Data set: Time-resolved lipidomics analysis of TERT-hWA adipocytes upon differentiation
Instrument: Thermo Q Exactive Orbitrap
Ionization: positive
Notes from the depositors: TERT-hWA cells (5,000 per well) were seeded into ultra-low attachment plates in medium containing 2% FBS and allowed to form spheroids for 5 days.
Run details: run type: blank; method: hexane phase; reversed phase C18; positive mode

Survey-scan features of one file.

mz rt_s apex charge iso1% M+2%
591.402 745 3.4e4 - - -
352.233 745 3.4e4 - - -
399.309 745 3.3e4 - - -
313.235 745 2.9e4 - - -
820.588 747 3.8e4 - - -
763.556 747 3.7e4 - - -
360.311 747 3.4e4 - - -
283.226 747 3.2e4 - - -
422.290 747 3.1e4 - - -
269.074 750 5.2e4 - - -
337.235 750 4.0e4 - - -
406.330 750 3.5e4 - - -
293.210 750 3.0e4 - - -
366.264 750 3.0e4 - - -
294.192 750 2.9e4 - - -
334.223 750 2.6e4 - - -
551.552 753 6.2e4 - - -
422.327 753 5.7e4 - - -
299.147 753 4.7e4 - - -
769.596 753 4.4e4 - - -
288.217 753 4.2e4 - - -
293.173 753 4.1e4 - - -
267.121 753 3.7e4 - - -
385.154 753 3.2e4 - - -
982.259 756 7.1e4 1 85 96
285.131 756 3.3e4 - - -
529.462 758 1.9e5 - - -
647.465 758 1.8e5 1 45 -
605.585 758 1.5e5 1 41 -
597.486 758 1.4e5 - - -
425.215 758 6.8e4 - - -
391.107 758 3.7e4 - - -
295.152 758 3.1e4 - - -
743.580 761 1.6e5 1 51 -
738.625 761 1.3e5 1 47 -
394.302 761 5.4e4 - - -
313.162 761 4.1e4 - - -
964.784 761 3.0e4 - - -
766.656 761 2.9e4 - - -
409.272 764 4.1e4 - - -
